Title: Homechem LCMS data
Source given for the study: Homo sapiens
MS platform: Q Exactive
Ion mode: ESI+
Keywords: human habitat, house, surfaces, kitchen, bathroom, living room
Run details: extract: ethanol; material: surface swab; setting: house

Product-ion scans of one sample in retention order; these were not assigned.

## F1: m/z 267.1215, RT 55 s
| m/z | rel. int. |
|---|---|
| 267.1199 | 100 |
| 249.1292 | 3 |
| 249.1627 | 3 |
| 209.1173 | 2 |
| 99.0443 | 2 |
| 250.1432 | 2 |
| 109.0648 | 2 |
| 107.0858 | 2 |
| 120.0809 | 2 |
| 121.1002 | 2 |
| 129.9156 | 2 |
| 238.1388 | 2 |
| 156.8855 | 2 |

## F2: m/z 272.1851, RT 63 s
| m/z | rel. int. |
|---|---|
| 272.1860 | 100 |
| 254.1393 | 45 |
| 254.1756 | 32 |
| 213.1131 | 27 |
| 254.1031 | 21 |
| 95.0486 | 20 |
| 152.1067 | 17 |
| 105.0704 | 16 |
| 208.0947 | 16 |
| 166.0882 | 14 |

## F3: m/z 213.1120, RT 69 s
| m/z | rel. int. |
|---|---|
| 213.1102 | 100 |
| 111.0806 | 32 |
| 195.1014 | 30 |
| 149.0964 | 17 |
| 169.0863 | 16 |
| 151.0753 | 15 |
| 153.0915 | 13 |
| 177.0917 | 13 |
| 195.1496 | 11 |
| 167.0704 | 11 |
| 107.0858 | 10 |
| 131.0855 | 9 |
| 195.0651 | 9 |
| 123.0806 | 8 |
| 93.0701 | 7 |
| 109.0649 | 7 |
| 135.0803 | 7 |
| 167.0344 | 7 |
| 107.0491 | 7 |
| 99.0443 | 7 |
| 95.0493 | 6 |
| 83.0494 | 6 |
| 79.0545 | 6 |
| 167.1065 | 6 |
| 151.0391 | 5 |
| 139.0756 | 5 |
| 153.0550 | 5 |
| 125.0598 | 5 |

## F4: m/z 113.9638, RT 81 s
| m/z | rel. int. |
|---|---|
| 90.9479 | 100 |
| 113.9639 | 38 |
| 108.9585 | 19 |
| 86.0603 | 3 |

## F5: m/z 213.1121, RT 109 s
| m/z | rel. int. |
|---|---|
| 153.0913 | 100 |
| 140.0469 | 97 |
| 213.1100 | 93 |
| 155.0706 | 86 |
| 163.0392 | 69 |
| 107.0493 | 63 |
| 167.0704 | 43 |
| 195.1017 | 38 |
| 111.0808 | 36 |
| 135.0806 | 34 |
| 109.0650 | 24 |
| 93.0701 | 23 |
| 95.0492 | 22 |
| 149.0966 | 22 |
| 95.0856 | 21 |
| 135.0441 | 21 |
| 167.1068 | 21 |
| 177.0910 | 20 |
| 111.0442 | 17 |
| 125.0963 | 16 |
| 107.0858 | 16 |
| 99.0442 | 14 |
| 153.0553 | 14 |
| 123.0440 | 12 |
| 139.0756 | 12 |
| 129.0549 | 11 |
| 125.0602 | 11 |
| 79.0546 | 11 |

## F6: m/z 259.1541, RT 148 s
| m/z | rel. int. |
|---|---|
| 259.1518 | 100 |
| 223.1332 | 22 |
| 205.1225 | 22 |
| 97.0650 | 20 |
| 139.0757 | 18 |
| 111.0806 | 18 |
| 177.1275 | 14 |
| 163.1122 | 10 |
| 145.1013 | 9 |
| 159.1171 | 8 |
| 95.0856 | 7 |
| 121.1013 | 7 |
| 93.0701 | 7 |
| 107.0859 | 7 |
| 187.1116 | 7 |
| 81.0701 | 6 |
| 149.0967 | 6 |
| 181.1228 | 6 |
| 241.1435 | 5 |
| 131.0855 | 5 |
| 85.0650 | 5 |
| 101.0598 | 5 |
| 99.0441 | 5 |
| 167.1073 | 5 |
| 195.1381 | 5 |
| 127.0757 | 4 |
| 121.0652 | 4 |
| 79.0544 | 4 |

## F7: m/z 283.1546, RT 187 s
| m/z | rel. int. |
|---|---|
| 283.1521 | 100 |
| 99.0442 | 95 |
| 165.0912 | 23 |
| 265.1425 | 21 |
| 125.0598 | 17 |
| 123.0806 | 16 |
| 183.1020 | 15 |
| 93.0700 | 14 |
| 109.0649 | 14 |
| 97.0650 | 14 |
| 95.0858 | 13 |
| 83.0494 | 13 |
| 137.0963 | 13 |
| 81.0701 | 12 |
| 95.0494 | 11 |
| 107.0858 | 11 |
| 223.1320 | 10 |
| 119.0856 | 9 |
| 205.1222 | 9 |
| 163.1120 | 8 |
| 247.1332 | 8 |
| 111.0807 | 8 |
| 145.1014 | 8 |
| 99.0807 | 7 |
| 149.0962 | 7 |
| 137.0601 | 7 |
| 101.0601 | 7 |
| 135.0807 | 7 |

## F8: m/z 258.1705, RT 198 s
| m/z | rel. int. |
|---|---|
| 95.0857 | 100 |
| 181.1226 | 80 |
| 121.1013 | 75 |
| 101.0599 | 57 |
| 258.1685 | 51 |
| 241.1434 | 45 |
| 163.1120 | 40 |
| 129.0548 | 38 |
| 139.1121 | 32 |
| 81.0701 | 29 |
| 223.1330 | 27 |
| 183.1023 | 22 |
| 93.0701 | 14 |
| 205.1223 | 14 |
| 137.0964 | 14 |
| 109.1014 | 13 |
| 119.0856 | 12 |
| 145.1013 | 10 |
| 165.0917 | 10 |
| 82.0736 | 9 |
| 186.0621 | 8 |
| 135.1167 | 7 |
| 199.1330 | 7 |
| 104.0343 | 7 |
| 177.1274 | 7 |
| 107.0855 | 7 |
| 98.9754 | 7 |
| 195.0665 | 6 |

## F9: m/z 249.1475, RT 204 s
| m/z | rel. int. |
|---|---|
| 249.1473 | 100 |
| 231.1381 | 14 |
| 189.1278 | 13 |
| 191.1070 | 13 |
| 93.0701 | 11 |
| 131.0857 | 11 |
| 163.1122 | 10 |
| 121.0650 | 10 |
| 109.0650 | 10 |
| 119.0857 | 9 |
| 145.1015 | 9 |
| 171.1171 | 9 |
| 99.0442 | 9 |
| 105.0700 | 8 |
| 135.0807 | 8 |
| 133.1016 | 8 |
| 161.0964 | 8 |
| 123.0805 | 7 |
| 143.0858 | 7 |
| 189.0913 | 7 |
| 81.0702 | 7 |
| 95.0857 | 7 |
| 159.0807 | 7 |
| 147.0806 | 7 |
| 107.0857 | 7 |
| 147.1169 | 6 |
| 149.0964 | 6 |
| 175.0757 | 6 |

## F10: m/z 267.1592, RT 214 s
| m/z | rel. int. |
|---|---|
| 267.1572 | 100 |
| 249.1485 | 16 |
| 209.1170 | 13 |
| 121.1013 | 13 |
| 107.0857 | 12 |
| 109.0650 | 11 |
| 191.1069 | 11 |
| 119.0857 | 10 |
| 147.1171 | 10 |
| 81.0702 | 10 |
| 99.0442 | 10 |
| 231.1383 | 10 |
| 95.0856 | 10 |
| 93.0701 | 9 |
| 123.0806 | 9 |
| 145.1014 | 9 |
| 181.1226 | 9 |
| 111.0806 | 9 |
| 105.0701 | 8 |
| 163.1121 | 8 |
| 97.0650 | 8 |
| 149.0964 | 8 |
| 189.1275 | 8 |
| 171.1172 | 8 |
| 95.0493 | 7 |
| 121.0651 | 7 |
| 133.1014 | 7 |
| 207.1382 | 7 |

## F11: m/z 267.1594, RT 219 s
| m/z | rel. int. |
|---|---|
| 267.1576 | 100 |
| 209.1174 | 67 |
| 249.1483 | 63 |
| 123.0805 | 54 |
| 119.0857 | 53 |
| 93.0701 | 52 |
| 107.0857 | 49 |
| 191.1066 | 49 |
| 121.1014 | 48 |
| 231.1389 | 44 |
| 95.0857 | 43 |
| 189.1279 | 43 |
| 99.0441 | 43 |
| 81.0701 | 41 |
| 149.0962 | 40 |
| 109.0650 | 40 |
| 105.0700 | 39 |
| 147.1171 | 39 |
| 125.0599 | 38 |
| 133.1011 | 37 |
| 171.1171 | 35 |
| 111.0807 | 34 |
| 145.1012 | 34 |
| 85.0651 | 33 |
| 83.0494 | 33 |
| 135.0805 | 32 |
| 137.0963 | 31 |
| 97.0650 | 31 |

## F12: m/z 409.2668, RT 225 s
| m/z | rel. int. |
|---|---|
| 125.0962 | 100 |
| 99.0443 | 95 |
| 109.0651 | 92 |
| 107.0857 | 92 |
| 123.0806 | 86 |
| 97.0649 | 78 |
| 167.0708 | 78 |
| 95.0493 | 78 |
| 391.2097 | 72 |
| 149.0960 | 69 |
| 93.0700 | 67 |
| 163.1115 | 63 |
| 121.1013 | 62 |
| 95.0856 | 61 |
| 85.0649 | 60 |
| 133.1014 | 57 |
| 153.0913 | 52 |
| 119.0861 | 49 |
| 137.0965 | 49 |
| 81.0701 | 49 |
| 111.0806 | 48 |
| 135.0807 | 48 |
| 165.0915 | 47 |
| 161.0961 | 42 |
| 167.1069 | 42 |
| 83.0494 | 42 |
| 125.0600 | 41 |
| 127.0757 | 41 |

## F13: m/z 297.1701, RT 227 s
| m/z | rel. int. |
|---|---|
| 123.0806 | 100 |
| 297.1670 | 91 |
| 111.0806 | 52 |
| 153.0911 | 51 |
| 81.0702 | 48 |
| 95.0857 | 48 |
| 109.0650 | 40 |
| 105.0702 | 39 |
| 107.0857 | 38 |
| 93.0701 | 37 |
| 133.1016 | 34 |
| 279.2435 | 33 |
| 107.0493 | 29 |
| 119.0857 | 28 |
| 121.1013 | 26 |
| 125.0600 | 26 |
| 207.1854 | 25 |
| 151.1123 | 23 |
| 97.0650 | 22 |
| 95.0492 | 22 |
| 131.0857 | 21 |
| 135.0808 | 21 |
| 99.0444 | 20 |
| 149.0966 | 19 |
| 163.1120 | 19 |
| 79.0546 | 19 |
| 109.1014 | 18 |
| 133.0648 | 18 |

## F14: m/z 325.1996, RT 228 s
| m/z | rel. int. |
|---|---|
| 99.0442 | 100 |
| 325.1968 | 95 |
| 289.1804 | 95 |
| 95.0857 | 88 |
| 83.0495 | 84 |
| 125.0963 | 84 |
| 123.0807 | 81 |
| 109.0649 | 79 |
| 135.0808 | 72 |
| 137.0963 | 70 |
| 93.0701 | 65 |
| 81.0702 | 63 |
| 307.2111 | 62 |
| 119.0858 | 57 |
| 109.1014 | 57 |
| 95.0494 | 56 |
| 111.0807 | 54 |
| 107.0857 | 53 |
| 91.0544 | 52 |
| 149.0966 | 50 |
| 97.0651 | 49 |
| 133.1015 | 49 |
| 181.0862 | 44 |
| 86.0966 | 43 |
| 151.1122 | 43 |
| 145.1016 | 42 |
| 121.0651 | 41 |
| 307.1878 | 40 |

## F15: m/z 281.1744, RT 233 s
| m/z | rel. int. |
|---|---|
| 281.1734 | 100 |
| 263.1642 | 78 |
| 109.0650 | 72 |
| 137.0963 | 70 |
| 245.1541 | 57 |
| 127.1119 | 54 |
| 95.0494 | 48 |
| 95.0857 | 47 |
| 177.0914 | 44 |
| 93.0701 | 44 |
| 81.0702 | 42 |
| 135.0806 | 39 |
| 133.1014 | 37 |
| 107.0856 | 36 |
| 111.0442 | 36 |
| 123.0805 | 35 |
| 109.1015 | 34 |
| 223.1314 | 31 |
| 131.0858 | 31 |
| 149.0963 | 31 |
| 105.0701 | 30 |
| 119.0855 | 29 |
| 159.1174 | 28 |
| 111.0808 | 28 |
| 97.0650 | 27 |
| 121.1014 | 26 |
| 195.1019 | 26 |
| 155.1069 | 26 |

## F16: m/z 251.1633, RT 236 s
| m/z | rel. int. |
|---|---|
| 251.1629 | 100 |
| 125.0963 | 85 |
| 175.1121 | 52 |
| 99.0443 | 47 |
| 123.0807 | 40 |
| 233.1538 | 34 |
| 109.0650 | 31 |
| 93.0701 | 28 |
| 135.0806 | 24 |
| 85.0651 | 21 |
| 133.1014 | 20 |
| 105.0701 | 20 |
| 107.0857 | 18 |
| 215.1435 | 17 |
| 191.1433 | 17 |
| 149.0964 | 16 |
| 151.1120 | 16 |
| 157.1015 | 16 |
| 95.0857 | 16 |
| 147.1171 | 15 |
| 81.0702 | 14 |
| 193.1226 | 14 |
| 121.0650 | 13 |
| 95.0493 | 13 |
| 173.1328 | 12 |
| 119.0858 | 12 |
| 111.0806 | 11 |
| 145.1015 | 11 |

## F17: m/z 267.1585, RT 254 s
| m/z | rel. int. |
|---|---|
| 267.1576 | 100 |
| 209.1176 | 48 |
| 249.1488 | 18 |
| 121.1012 | 15 |
| 95.0857 | 15 |
| 81.0702 | 14 |
| 93.0700 | 13 |
| 191.1072 | 12 |
| 149.0964 | 12 |
| 123.0807 | 11 |
| 107.0856 | 11 |
| 133.1012 | 10 |
| 119.0857 | 10 |
| 125.0600 | 10 |
| 109.0648 | 10 |
| 97.0649 | 9 |
| 249.1854 | 9 |
| 145.1014 | 8 |
| 189.1276 | 8 |
| 99.0442 | 8 |
| 163.1120 | 8 |
| 231.1386 | 8 |
| 147.1172 | 7 |
| 109.1014 | 7 |
| 111.0805 | 7 |
| 207.1375 | 7 |
| 167.1066 | 7 |
| 95.0493 | 6 |

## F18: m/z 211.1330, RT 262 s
| m/z | rel. int. |
|---|---|
| 153.0912 | 100 |
| 99.0442 | 88 |
| 107.0857 | 73 |
| 81.0338 | 72 |
| 193.1224 | 66 |
| 133.1014 | 65 |
| 105.0700 | 58 |
| 109.0650 | 53 |
| 119.0858 | 52 |
| 211.1311 | 52 |
| 93.0700 | 50 |
| 81.0701 | 50 |
| 95.0493 | 49 |
| 95.0857 | 47 |
| 83.0493 | 40 |
| 147.1170 | 39 |
| 83.0856 | 37 |
| 79.0545 | 36 |
| 175.1120 | 35 |
| 91.0544 | 31 |
| 175.1486 | 31 |
| 135.1168 | 30 |
| 157.1017 | 30 |
| 85.0650 | 30 |
| 151.1119 | 30 |
| 123.0807 | 28 |
| 109.1012 | 27 |
| 135.0805 | 26 |

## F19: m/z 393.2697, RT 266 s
| m/z | rel. int. |
|---|---|
| 393.2646 | 100 |
| 127.1119 | 69 |
| 125.0963 | 52 |
| 123.0806 | 51 |
| 99.0442 | 51 |
| 205.1225 | 49 |
| 107.0856 | 48 |
| 163.1118 | 44 |
| 109.0650 | 44 |
| 83.0493 | 44 |
| 135.0808 | 40 |
| 93.0701 | 40 |
| 375.2569 | 39 |
| 95.0858 | 39 |
| 155.1069 | 39 |
| 149.0961 | 36 |
| 189.1279 | 34 |
| 187.1118 | 32 |
| 133.1013 | 32 |
| 145.1015 | 30 |
| 95.0494 | 30 |
| 349.2356 | 29 |
| 119.0857 | 29 |
| 165.1279 | 28 |
| 121.1015 | 28 |
| 111.0806 | 27 |
| 357.2442 | 26 |
| 139.0757 | 26 |

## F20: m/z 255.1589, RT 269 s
| m/z | rel. int. |
|---|---|
| 255.1578 | 100 |
| 93.0701 | 47 |
| 107.0858 | 46 |
| 135.1170 | 43 |
| 153.1276 | 41 |
| 111.0444 | 39 |
| 95.0857 | 39 |
| 85.0285 | 39 |
| 121.1014 | 39 |
| 181.1230 | 38 |
| 163.1118 | 37 |
| 81.0702 | 33 |
| 109.1013 | 31 |
| 83.0858 | 29 |
| 111.0805 | 27 |
| 97.0649 | 25 |
| 81.0337 | 25 |
| 79.0545 | 25 |
| 191.1075 | 25 |
| 193.1226 | 24 |
| 119.0859 | 23 |
| 145.1015 | 23 |
| 227.1265 | 22 |
| 105.0699 | 20 |
| 133.1016 | 19 |
| 83.0494 | 19 |
| 147.1171 | 18 |
| 95.0492 | 17 |

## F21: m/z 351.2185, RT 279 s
| m/z | rel. int. |
|---|---|
| 351.2149 | 100 |
| 167.0704 | 24 |
| 125.0964 | 23 |
| 107.0857 | 23 |
| 333.2074 | 23 |
| 81.0702 | 17 |
| 119.0855 | 17 |
| 93.0700 | 16 |
| 95.0857 | 15 |
| 123.0805 | 15 |
| 105.0702 | 15 |
| 109.0650 | 15 |
| 149.0964 | 14 |
| 163.1119 | 14 |
| 99.0443 | 13 |
| 133.1012 | 13 |
| 145.1012 | 13 |
| 111.0809 | 12 |
| 189.1274 | 12 |
| 147.1167 | 12 |
| 167.1067 | 12 |
| 85.0650 | 11 |
| 95.0493 | 11 |
| 135.1172 | 11 |
| 151.1121 | 11 |
| 223.1328 | 11 |
| 121.1012 | 10 |
| 315.1960 | 10 |

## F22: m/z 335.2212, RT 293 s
| m/z | rel. int. |
|---|---|
| 335.2199 | 100 |
| 125.0962 | 26 |
| 317.2112 | 17 |
| 93.0700 | 16 |
| 123.0806 | 16 |
| 107.0857 | 16 |
| 145.1014 | 15 |
| 119.0858 | 15 |
| 95.0857 | 15 |
| 133.1013 | 14 |
| 151.1120 | 14 |
| 109.0649 | 14 |
| 121.1014 | 13 |
| 81.0702 | 12 |
| 85.0650 | 12 |
| 147.1171 | 11 |
| 105.0702 | 10 |
| 159.1172 | 10 |
| 109.1014 | 10 |
| 111.0806 | 9 |
| 299.2010 | 9 |
| 207.1381 | 9 |
| 149.0963 | 8 |
| 99.0443 | 8 |
| 173.1327 | 8 |
| 167.1068 | 8 |
| 157.1011 | 7 |
| 135.0809 | 7 |

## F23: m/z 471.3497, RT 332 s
| m/z | rel. int. |
|---|---|
| 453.3369 | 100 |
| 471.3532 | 97 |
| 107.0857 | 77 |
| 95.0856 | 55 |
| 109.1014 | 55 |
| 121.1014 | 50 |
| 155.1432 | 49 |
| 81.0702 | 44 |
| 93.0700 | 41 |
| 137.1327 | 32 |
| 133.1014 | 32 |
| 173.0964 | 30 |
| 121.0650 | 30 |
| 145.1014 | 30 |
| 119.0859 | 29 |
| 275.1638 | 28 |
| 215.1435 | 28 |
| 147.1169 | 27 |
| 435.3271 | 27 |
| 175.1121 | 25 |
| 353.2471 | 25 |
| 159.1170 | 25 |
| 299.2013 | 24 |
| 83.0858 | 23 |
| 159.0807 | 23 |
| 105.0700 | 23 |
| 135.1169 | 22 |
| 229.1593 | 22 |

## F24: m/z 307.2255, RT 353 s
| m/z | rel. int. |
|---|---|
| 307.2252 | 100 |
| 95.0857 | 16 |
| 81.0702 | 15 |
| 109.1013 | 9 |
| 93.0701 | 8 |
| 107.0857 | 7 |
| 121.1014 | 6 |
| 135.1169 | 5 |
| 133.1014 | 5 |
| 131.0860 | 5 |
| 105.0702 | 5 |
| 289.2161 | 4 |
| 79.0545 | 4 |
| 145.1012 | 4 |
| 123.0805 | 4 |
| 123.1171 | 4 |
| 119.0855 | 4 |
| 109.0650 | 3 |
| 159.1172 | 3 |
| 147.1169 | 3 |
| 243.2118 | 3 |
| 261.2224 | 3 |
| 97.0651 | 3 |
| 99.0807 | 3 |
| 149.1328 | 3 |
| 149.0964 | 3 |
| 83.0858 | 3 |
| 91.0545 | 3 |

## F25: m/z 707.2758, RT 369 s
| m/z | rel. int. |
|---|---|
| 365.1366 | 100 |
| 587.4136 | 33 |
| 125.0963 | 4 |
| 243.0989 | 3 |

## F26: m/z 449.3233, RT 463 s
| m/z | rel. int. |
|---|---|
| 449.3238 | 100 |
| 81.0701 | 11 |
| 95.0858 | 10 |
| 93.0699 | 6 |
| 83.0856 | 6 |
| 133.1017 | 6 |
| 97.0653 | 6 |
| 109.1011 | 5 |
| 85.1014 | 5 |
| 109.0652 | 5 |
| 372.1981 | 4 |
| 114.9926 | 4 |
| 105.0447 | 4 |
| 97.1016 | 4 |

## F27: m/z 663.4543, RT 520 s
| m/z | rel. int. |
|---|---|
| 495.2668 | 100 |
| 439.2043 | 67 |
| 383.1415 | 49 |
| 551.3295 | 45 |
| 607.3922 | 29 |
| 327.0787 | 27 |
| 663.4547 | 6 |

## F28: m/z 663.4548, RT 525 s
| m/z | rel. int. |
|---|---|
| 495.2671 | 100 |
| 439.2041 | 71 |
| 383.1415 | 53 |
| 551.3300 | 48 |
| 607.3923 | 28 |
| 327.0788 | 28 |
| 663.4567 | 10 |

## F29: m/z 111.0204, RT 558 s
| m/z | rel. int. |
|---|---|
| 88.0044 | 100 |
| 97.0097 | 51 |
| 93.0701 | 4 |

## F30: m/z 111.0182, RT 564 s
| m/z | rel. int. |
|---|---|
| 88.0044 | 100 |
| 97.0097 | 53 |
| 93.0700 | 5 |
| 106.0149 | 3 |

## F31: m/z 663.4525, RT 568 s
| m/z | rel. int. |
|---|---|
| 495.2670 | 100 |
| 439.2039 | 68 |
| 383.1414 | 59 |
| 551.3295 | 46 |
| 327.0783 | 34 |
| 607.3910 | 27 |
| 663.4575 | 7 |
| 251.0474 | 4 |
| 493.8510 | 4 |
| 120.9931 | 3 |
| 300.2604 | 3 |
| 313.1944 | 3 |

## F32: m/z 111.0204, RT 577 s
| m/z | rel. int. |
|---|---|
| 88.0045 | 100 |
| 97.0097 | 52 |
| 93.0702 | 4 |
| 106.0152 | 3 |

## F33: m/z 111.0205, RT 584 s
| m/z | rel. int. |
|---|---|
| 88.0045 | 100 |
| 97.0097 | 43 |
